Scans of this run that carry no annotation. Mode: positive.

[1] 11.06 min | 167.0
139.0:100 149.0:40 143.5:38 125.8:19 120.1:11 142.6:8 161.6:7 160.8:5 158.7:5 110.3:4 155.7:3

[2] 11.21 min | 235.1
217.0:100 179.1:63 193.4:42 206.9:33 190.7:32 217.9:30 107.0:29 70.4:27 235.2:26 211.3:23 158.6:23 215.9:18 162.8:18 178.3:15 214.7:14 228.4:14 104.2:14 110.9:11 136.3:10 208.5:10 106.1:10 107.8:9

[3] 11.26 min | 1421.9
1290.1:100 1090.2:69 1190.0:55 1078.0:44 978.0:40 1291.1:29 1191.0:23 965.9:16 1178.8:16 1058.0:9 753.9:9 865.8:9 979.3:8 1079.1:8 523.8:8 1177.8:7 877.7:6 1308.2:6 766.1:6 967.0:5 1058.9:5 846.0:4

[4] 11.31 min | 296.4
268.1:100 120.1:51 121.2:37 285.6:12 267.1:11 277.9:9 268.9:9 223.2:7 199.2:5 296.2:5 232.8:5 284.6:5 250.9:4 155.2:4 279.1:4 291.8:3 189.3:3

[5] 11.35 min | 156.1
84.0:100 113.0:84 58.0:42 137.4:41 83.1:26 156.0:25 86.6:22 142.2:21 127.0:21 144.4:18 108.9:15 135.1:13 94.9:13 138.2:11 110.0:10 98.6:10 71.8:9 128.2:8 85.0:7 101.8:6 124.1:5 68.9:5

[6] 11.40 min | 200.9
128.7:100 182.9:45 146.7:22 172.9:17 110.9:16 155.0:5 101.1:4 177.7:4 152.9:4 200.8:3

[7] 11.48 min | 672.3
554.3:100 588.0:75 641.6:69 536.0:68 661.5:65 643.8:56 653.6:52 599.0:50 486.3:47 600.0:46 654.3:38 644.9:32 453.1:29 451.3:26 507.8:21 553.0:15 522.6:15 628.2:13 602.6:12 625.9:10 614.7:4

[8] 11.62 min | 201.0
128.8:100 173.0:52 182.9:43 146.7:23 110.9:14 128.0:11 153.1:4 182.1:4 155.0:3

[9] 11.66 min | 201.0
128.8:100 182.9:42 110.8:19 173.0:16 146.8:12 153.0:4 100.7:3 165.0:3

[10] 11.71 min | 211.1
183.0:100 194.0:61 69.9:34 193.0:27 86.0:22 127.0:18 138.0:15 155.0:12 181.1:11 98.2:10 166.5:10 141.1:7 168.0:6 175.0:6 148.9:5 85.0:4 192.1:4 168.9:4 133.0:4

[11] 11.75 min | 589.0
502.7:100 560.2:43 349.9:24 534.3:24 515.8:23 548.9:23 258.1:23 342.2:21 412.3:21 551.7:20 330.2:14 507.4:12 565.7:9 581.0:9 557.3:9 517.7:7 571.2:7 321.9:6 538.7:4 486.6:4 588.8:3

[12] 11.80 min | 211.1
182.9:100 194.0:47 86.0:37 70.0:26 192.9:23 169.0:8 154.8:8 175.8:7 138.1:6 181.6:6 164.2:5 166.0:5 127.0:5 191.9:4 135.0:4 175.0:4 121.1:4 151.9:4 140.9:4 205.4:3

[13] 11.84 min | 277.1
152.0:100 249.1:24 154.9:14 135.0:5 112.8:4 259.9:3

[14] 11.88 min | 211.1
169.0:100 183.0:69 193.0:33 140.9:24 69.9:22 86.0:19 154.9:13 126.9:11 167.0:11 194.0:10 168.2:9 112.4:5 209.3:5 165.9:5 153.6:4 174.9:4 152.0:4 71.1:3 138.0:3

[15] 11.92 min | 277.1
152.0:100 248.9:32 155.0:28 151.4:6 163.2:5

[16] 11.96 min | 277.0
152.0:100 249.0:45 155.0:40 162.3:7 137.2:5 220.5:4 123.0:3 259.1:3

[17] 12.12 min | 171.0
143.0:100 72.0:84 125.9:62 54.9:8 125.2:8 141.5:6 153.9:6 98.1:5 89.0:5 153.0:4 71.3:3 152.0:3

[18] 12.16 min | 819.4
699.8:100 666.3:80 621.4:69 693.0:57 667.0:45 454.7:41 817.5:36 783.0:36 802.5:35 734.8:35 786.5:35 741.3:31 592.0:29 496.1:28 800.9:28 746.8:27 719.7:26 770.6:26 808.0:24 757.7:23 684.8:23 812.5:20

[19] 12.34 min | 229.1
210.9:100 146.8:62 140.9:57 128.9:51 196.9:41 193.0:16 210.1:13 228.9:11 145.6:7 139.5:7 110.9:6 188.0:5 164.9:5 100.8:5 128.2:4 212.0:4 158.7:4 178.9:3

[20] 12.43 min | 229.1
210.9:100 146.8:47 128.8:46 140.9:37 193.0:22 128.0:8 197.1:8 228.7:7 110.8:7 100.9:5 200.2:4 146.0:4 100.1:3

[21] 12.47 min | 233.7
150.0:100 215.1:31 234.0:27 209.7:24 216.0:24 205.2:23 227.7:20 177.0:19 221.3:15 146.7:13 162.1:12 188.9:11 136.2:11 206.1:10 202.6:10 224.5:9 149.0:9 187.9:9 178.1:8 196.8:7 174.0:7 112.9:6

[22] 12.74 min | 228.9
210.9:100 146.9:31 128.9:21 193.0:13 210.3:9 110.8:6 146.2:6 170.2:5 126.5:4 186.0:4 228.9:4 206.4:4 127.3:3 106.6:3 190.4:3

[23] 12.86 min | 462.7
451.4:100 436.7:72 427.0:69 445.2:69 363.0:66 340.7:62 435.0:54 372.6:40 261.1:36 242.3:36 264.6:35 393.8:30 449.2:28 257.8:27 460.9:26 415.4:26 382.0:23 407.8:21 439.8:20 390.6:20 433.4:20 459.9:19

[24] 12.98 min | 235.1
207.0:100 188.9:15 120.0:10 162.0:10 216.9:10 206.2:5

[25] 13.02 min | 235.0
206.9:100 188.9:26 216.9:13 119.9:9 162.1:8

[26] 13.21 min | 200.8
128.7:100 182.9:60 146.8:34 110.9:26 172.9:13 153.2:8 186.1:7 201.2:5 158.8:5 181.9:4 169.0:4 159.4:3

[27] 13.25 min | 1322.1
1190.0:100 1089.9:71 990.1:46 978.0:31 878.0:20 1191.0:19 1091.1:18 1079.0:15 1078.1:13 978.9:9 1069.8:8 967.0:8 867.2:7 866.1:6 1189.2:6 846.1:6 654.9:5 746.2:5 1258.4:5 1207.8:5 879.0:5 666.3:4

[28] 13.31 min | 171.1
125.9:100 114.8:53 142.9:45 153.8:30 85.9:25 87.1:16 98.0:11 54.9:5 114.0:4

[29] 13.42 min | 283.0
218.9:100 236.4:43 254.8:43 234.9:26 235.7:23 259.9:22 265.1:20 252.8:19 233.4:16 264.5:15 253.7:10 268.8:10 239.0:10 223.5:9 258.7:8 244.2:7 170.4:7 148.1:6 157.2:6 241.9:5 222.9:4 227.6:4

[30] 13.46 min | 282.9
236.0:100 218.9:84 259.5:70 265.1:61 230.9:30 232.5:24 226.7:21 233.6:20 236.8:20 254.6:15 258.4:15 235.0:12 247.0:11 276.5:11 282.9:10 271.9:10 256.8:9 251.1:7 266.3:5 221.9:5 148.2:5 171.9:5

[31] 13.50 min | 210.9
182.9:100 86.0:39 194.0:38 70.0:29 192.9:29 169.0:22 126.9:16 138.0:13 155.0:11 108.9:8 165.0:7 97.6:6 128.9:6 167.0:5 163.7:5 166.0:4 120.7:4 137.2:3

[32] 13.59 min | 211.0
196.9:100 183.0:97 69.9:43 86.0:40 193.0:39 194.1:23 84.9:10 127.1:10 177.9:8 155.1:8 98.0:7 138.0:6 181.9:6 167.2:5 175.1:4 135.9:4 100.1:4 98.9:3

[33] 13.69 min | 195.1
138.0:100 70.0:32 171.6:17 135.0:15 195.2:15 192.4:8 180.0:8 58.0:6 152.7:6 139.0:4 180.9:4 179.0:4 149.9:4 148.8:4 177.0:4 170.7:4 167.1:3

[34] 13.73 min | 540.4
476.1:100 509.3:64 535.3:58 484.8:57 507.4:52 414.2:42 510.4:42 452.8:42 363.8:35 470.0:30 521.5:29 466.0:29 528.8:28 354.3:28 538.9:28 536.7:27 411.4:27 386.8:25 523.1:24 482.2:23 531.6:23 419.7:22

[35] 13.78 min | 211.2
183.0:100 86.0:49 192.9:41 70.1:36 194.1:28 196.9:28 126.8:17 192.0:8 155.0:8 181.9:8 175.0:7 154.1:6 167.1:5 169.0:5 138.1:4 69.4:4 129.0:4 141.2:3 200.5:3 166.0:3 150.9:3

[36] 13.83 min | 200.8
128.8:100 182.9:37 173.0:18 146.8:15 110.8:11 127.6:9 100.8:7 196.3:6 177.2:6 152.8:6 156.0:4 165.1:4 198.9:3 86.7:3 123.0:3 181.9:3

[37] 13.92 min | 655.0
654.7:100 627.0:88 437.4:72 624.2:65 637.4:63 559.6:35 412.5:34 605.9:31 601.3:29 520.7:27 300.3:27 607.4:26 516.8:25 618.9:25 636.7:24 603.8:23 567.2:22 609.8:22 591.0:19 568.9:15 598.5:11 407.2:11

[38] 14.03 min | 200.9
128.8:100 182.9:37 111.0:22 146.9:20 173.0:15 128.2:12 152.9:11 177.6:7 164.4:5 181.5:4 146.2:4 176.2:3 101.2:3 195.8:3

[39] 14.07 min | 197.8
169.1:100 113.0:93 140.9:41 194.6:32 185.9:30 138.1:19 154.1:13 128.3:12 157.1:12 186.8:10 169.9:10 115.3:10 174.8:9 193.3:9 180.2:9 98.0:8 122.1:8 83.0:8 173.6:8 139.0:8 198.1:8 80.9:7

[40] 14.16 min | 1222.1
1090.0:100 990.1:57 978.0:36 878.1:33 1090.9:16 890.0:13 891.1:10 838.2:8 1069.7:8 991.2:7 766.2:6 870.2:6 747.3:5 1177.3:5 745.9:5 777.9:4 957.6:4 1071.1:4 454.2:4 979.2:3 434.9:3 865.8:3

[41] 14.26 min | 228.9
211.0:100 146.8:42 128.6:33 140.9:16 210.0:15 193.0:11 157.0:7 229.2:5 204.8:5 211.8:4 110.9:3 200.7:3 182.2:3 199.9:3

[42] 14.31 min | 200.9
128.8:100 182.9:36 146.8:23 173.0:22 110.9:11 199.3:7 158.9:6 176.5:4 113.0:4 128.0:3 181.9:3

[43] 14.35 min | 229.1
210.9:100 128.8:63 146.8:59 193.0:21 140.9:19 210.1:13 201.0:8 184.9:8 169.2:7 110.8:5 168.5:5 199.4:5 195.9:5 228.8:4 197.2:4 213.4:4 144.9:4 203.5:4 139.6:3 182.9:3 208.9:3 192.3:3

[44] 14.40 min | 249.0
231.0:100 203.0:58 175.0:28 205.1:10 158.1:7 221.0:5 204.1:3 91.0:3

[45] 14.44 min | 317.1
252.9:100 287.6:12 288.9:11 257.9:10 271.7:10 270.3:9 293.5:8 253.8:7 297.9:5 268.4:5 284.1:4 248.6:4 289.6:4 154.1:4 225.8:3 275.0:3

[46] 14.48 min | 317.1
252.9:100 253.8:23 288.8:18 235.2:14 272.4:13 301.0:13 287.6:10 300.2:7 298.7:7 269.4:7 244.8:6 271.0:4 203.2:4 292.7:4 290.8:3

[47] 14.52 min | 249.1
231.0:100 203.0:44 174.9:26 221.2:9 91.1:6 205.1:5 220.4:5 158.2:5 215.9:4

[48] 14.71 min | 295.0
267.0:100 120.0:99 231.1:86 266.3:18 249.8:15 276.8:8 295.1:4 265.2:4 202.9:4 232.1:3

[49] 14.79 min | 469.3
451.2:100 458.7:25 469.1:24 437.1:22 322.2:17 366.7:14 441.0:14 367.3:11 303.2:10 392.8:10 443.8:10 425.0:9 404.9:8 409.1:7 452.2:7 357.2:7 388.4:7 384.0:6 317.2:6 434.1:6 212.8:6 407.2:5

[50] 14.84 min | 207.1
178.9:100 188.1:98 170.9:86 189.0:78 190.0:58 146.7:51 121.0:49 179.9:44 177.2:40 178.0:38 133.0:37 175.0:35 149.9:35 110.1:29 164.9:28 166.5:28 147.4:27 149.1:26 200.5:24 122.9:21 88.8:21 201.3:21

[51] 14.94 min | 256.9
227.9:100 238.1:44 197.7:39 230.9:32 173.8:32 238.9:26 188.5:25 209.2:19 240.9:19 229.0:16 182.1:15 225.2:14 130.3:13 191.4:13 183.9:11 162.8:11 211.8:11 219.8:11 233.7:10 133.1:10 232.7:9 149.3:9

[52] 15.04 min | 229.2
211.0:100 128.8:58 146.9:49 210.1:18 140.9:17 110.9:13 193.0:10 200.9:10 228.9:8 172.7:6 100.6:6 146.1:5 159.1:5 139.6:5 184.0:4 82.9:3 218.8:3

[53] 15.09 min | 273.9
130.1:100 132.1:16 170.0:12 256.1:12 256.9:4 246.0:3 215.0:3

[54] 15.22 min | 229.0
211.0:100 146.8:60 128.8:52 210.2:21 229.3:16 193.0:11 139.5:8 201.1:7 140.9:7 111.0:6 200.0:6 183.1:5 144.2:5 121.8:4 145.3:4 155.1:4 71.0:3

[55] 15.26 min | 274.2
130.1:100 170.0:20 132.0:16 257.0:5 245.9:5 215.0:4 255.3:3 256.0:3

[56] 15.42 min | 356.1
284.8:100 292.0:61 285.8:48 269.0:38 327.1:35 229.0:15 332.3:15 337.1:13 245.8:12 338.4:12 230.1:10 311.0:10 302.2:8 356.3:8 323.2:8 280.7:7 330.6:7 286.7:7 334.0:6 231.2:5 314.1:5 255.4:5

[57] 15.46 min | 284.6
256.6:100 274.1:97 267.2:83 260.9:63 225.2:49 243.4:42 220.8:36 252.9:33 223.1:31 271.2:30 255.5:27 252.1:26 266.0:24 271.9:23 265.3:21 171.1:21 187.1:20 208.0:19 183.3:19 182.1:19 275.5:18 142.7:17

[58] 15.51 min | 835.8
778.2:100 773.3:89 675.2:81 632.0:73 833.9:70 575.1:51 715.3:46 781.2:43 818.2:38 768.0:35 799.5:35 783.1:29 700.0:27 658.5:23 754.7:22 810.8:22 817.5:22 749.1:20 525.2:19 557.0:15 341.1:15 638.3:14

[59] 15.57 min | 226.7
209.0:100 199.2:33 227.1:24 207.5:23 184.1:22 204.5:18 210.0:17 198.1:13 202.6:12 110.0:11 208.3:10 143.0:10 182.0:8 162.7:8 159.0:7 100.1:7 195.1:7 137.8:7 167.2:7 220.7:7 179.2:7 219.4:7

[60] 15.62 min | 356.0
292.0:100 284.8:69 285.8:24 268.9:17 302.6:11 327.0:8 332.3:8 356.3:7 338.4:6 277.1:6 269.9:5 327.9:5 337.2:5 291.1:4 331.6:4 298.9:4 346.8:4 282.2:4 312.0:3 307.5:3

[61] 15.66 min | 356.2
292.0:100 284.9:80 302.8:48 284.3:32 285.7:24 310.0:22 277.0:17 328.1:16 340.6:14 336.0:13 332.4:13 312.1:12 267.9:9 292.8:9 250.7:8 325.9:8 268.9:8 307.9:8 295.1:8 324.2:7 226.0:6 269.9:6

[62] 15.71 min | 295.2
267.0:100 120.1:61 266.0:11 268.6:11 269.5:9 267.9:7 277.2:6 276.4:4 249.9:3 271.8:3

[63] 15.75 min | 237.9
195.0:100 210.1:89 190.9:83 201.4:82 176.7:75 153.1:70 219.0:62 220.0:50 209.0:45 236.2:44 152.1:42 238.2:40 178.8:38 175.8:38 178.1:37 227.5:34 121.2:33 206.2:32 223.2:30 230.0:30 225.7:26 196.1:26

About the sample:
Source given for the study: lichen-associated bacterial communities
Mass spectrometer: Ion trap LC/MS Thermo
Preparation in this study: Bacterial extracts analysed by LC-MS on a Thermo ion trap instrument in positive ionisation mode.
Method: positive mode, ion trap LC-MS
Data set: lichen-associated bacterial communities extracts positive mode
MassIVE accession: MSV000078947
